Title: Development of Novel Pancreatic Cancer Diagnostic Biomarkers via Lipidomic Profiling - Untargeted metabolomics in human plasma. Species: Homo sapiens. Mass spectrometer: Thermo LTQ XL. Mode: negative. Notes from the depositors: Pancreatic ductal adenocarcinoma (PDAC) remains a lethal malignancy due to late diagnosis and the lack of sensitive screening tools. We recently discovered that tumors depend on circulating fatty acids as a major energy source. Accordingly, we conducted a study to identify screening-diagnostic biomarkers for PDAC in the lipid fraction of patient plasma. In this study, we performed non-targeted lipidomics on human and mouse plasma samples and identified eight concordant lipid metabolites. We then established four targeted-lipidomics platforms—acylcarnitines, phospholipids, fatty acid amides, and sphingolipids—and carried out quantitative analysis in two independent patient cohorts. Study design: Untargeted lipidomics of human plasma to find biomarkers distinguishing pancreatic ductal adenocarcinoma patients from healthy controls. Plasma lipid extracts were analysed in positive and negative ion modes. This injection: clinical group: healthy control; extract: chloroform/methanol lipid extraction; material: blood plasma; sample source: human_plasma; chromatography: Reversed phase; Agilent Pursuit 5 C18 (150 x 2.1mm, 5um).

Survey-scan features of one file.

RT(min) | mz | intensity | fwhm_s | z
9.49 | 832.6 | 7.1e4 | 15 | 1
9.49 | 91.0 | 1.3e4 | 5 | -
9.53 | 103.0 | 1.1e4 | 11 | -
9.62 | 855.7 | 5.7e4 | 17 | 1
9.68 | 638.6 | 1.9e4 | 7 | -
9.74 | 664.6 | 1.2e4 | 6 | -
9.81 | 157.0 | 1.4e4 | 29 | -
9.91 | 159.1 | 1.7e4 | 25 | -
9.91 | 243.0 | 1.2e4 | 8 | -
9.98 | 664.6 | 1.5e4 | 6 | -
10.07 | 690.6 | 2.5e4 | 10 | -
10.10 | 817.6 | 2.7e4 | 12 | -
10.29 | 159.1 | 1.7e4 | 9 | -
10.29 | 229.2 | 1.3e4 | 35 | -
10.31 | 170.9 | 1.3e4 | 12 | -
10.31 | 242.9 | 1.2e4 | 12 | -
10.39 | 111.0 | 1.5e4 | 10 | -
10.47 | 843.7 | 2.5e4 | 27 | -
10.47 | 157.0 | 1.5e4 | 20 | -
10.57 | 113.0 | 4.8e5 | 68 | -
10.57 | 138.0 | 1.5e4 | 76 | -
10.58 | 173.1 | 4.3e4 | 77 | -
10.58 | 187.1 | 2.3e4 | 71 | -
10.58 | 201.1 | 1.8e4 | 74 | -
10.65 | 227.0 | 2.0e4 | 39 | -
10.66 | 249.0 | 1.3e5 | 40 | -
10.66 | 181.0 | 1.3e5 | 65 | -
10.66 | 238.9 | 3.0e4 | 35 | -
10.66 | 384.9 | 2.1e4 | 16 | -
10.68 | 130.0 | 2.7e4 | 35 | -
10.68 | 242.9 | 1.8e4 | 20 | -
10.68 | 105.0 | 1.6e4 | 6 | -
10.69 | 316.9 | 5.9e4 | 35 | -
10.69 | 103.0 | 4.6e4 | 42 | -
10.69 | 175.0 | 3.6e4 | 60 | -
10.69 | 145.1 | 1.8e4 | 81 | -
10.69 | 170.9 | 1.8e4 | 19 | -
10.69 | 306.9 | 1.7e4 | 12 | -
10.69 | 229.2 | 1.5e4 | 9 | -
10.75 | 159.0 | 5.3e4 | 65 | -
10.81 | 678.6 | 1.5e4 | 7 | -
10.92 | 857.7 | 1.0e5 | 19 | -
10.92 | 831.7 | 5.7e4 | 16 | 1
10.92 | 115.3 | 1.1e4 | 5 | -
10.95 | 91.0 | 1.2e4 | 12 | -
10.96 | 127.0 | 1.4e4 | 15 | -
10.98 | 858.7 | 5.1e4 | 17 | 1
10.98 | 111.0 | 2.3e4 | 26 | -
10.98 | 129.0 | 2.2e4 | 20 | -
10.98 | 233.2 | 9.4e3 | 10 | -
11.20 | 138.0 | 1.3e4 | 19 | -
11.20 | 201.1 | 1.2e4 | 11 | -
11.20 | 219.0 | 1.1e4 | 10 | -
11.43 | 667.6 | 1.9e4 | 10 | -
11.49 | 692.6 | 4.9e4 | 14 | 1
11.49 | 666.6 | 4.2e4 | 13 | -
11.61 | 157.0 | 1.5e4 | 49 | -
11.64 | 201.1 | 1.2e4 | 9 | -
11.78 | 384.9 | 1.7e4 | 29 | -
11.86 | 692.6 | 1.7e4 | 8 | -
11.97 | 201.1 | 1.2e4 | 12 | -
11.98 | 145.1 | 1.4e4 | 25 | -
12.00 | 138.0 | 1.1e4 | 16 | -
12.03 | 845.7 | 2.6e4 | 17 | -
12.28 | 187.1 | 1.8e4 | 56 | -
12.52 | 316.9 | 9.4e4 | 54 | -
12.52 | 680.6 | 4.1e4 | 13 | -
12.52 | 384.9 | 3.5e4 | 49 | -
12.52 | 306.9 | 3.4e4 | 51 | -
12.52 | 670.6 | 3.3e4 | 13 | -
12.56 | 238.9 | 5.2e4 | 57 | -
12.56 | 240.9 | 1.8e4 | 24 | -
12.83 | 130.0 | 5.0e4 | 54 | -
12.83 | 170.9 | 2.7e4 | 62 | -
12.83 | 105.0 | 2.5e4 | 60 | -
12.93 | 344.0 | 1.6e4 | 50 | -
12.99 | 187.1 | 2.0e4 | 57 | -
13.20 | 859.7 | 4.7e4 | 16 | 1
13.20 | 694.6 | 1.3e4 | 6 | -
13.21 | 129.0 | 1.1e4 | 8 | -
13.38 | 145.1 | 1.6e4 | 38 | -
13.49 | 201.1 | 1.5e4 | 14 | -
13.74 | 694.6 | 1.2e5 | 17 | 1
13.74 | 684.6 | 7.5e4 | 17 | 1
13.74 | 711.6 | 3.3e4 | 16 | -
14.20 | 187.1 | 2.0e4 | 31 | -
14.57 | 130.9 | 1.9e4 | 16 | -
14.94 | 187.1 | 2.1e4 | 136 | -
15.69 | 374.9 | 1.7e4 | 11 | -
16.14 | 147.0 | 2.1e4 | 7 | -
17.11 | 139.0 | 1.8e4 | 3 | -
17.23 | 228.9 | 2.0e4 | 13 | -
17.25 | 147.0 | 6.8e4 | 29 | -
17.25 | 119.9 | 3.6e4 | 29 | -
17.46 | 105.0 | 5.4e4 | 31 | -
17.46 | 240.9 | 3.2e4 | 33 | -
17.52 | 238.9 | 1.1e5 | 41 | -
17.52 | 306.9 | 7.9e4 | 27 | -
17.52 | 170.9 | 6.1e4 | 39 | -
17.56 | 249.0 | 4.9e5 | 15 | -
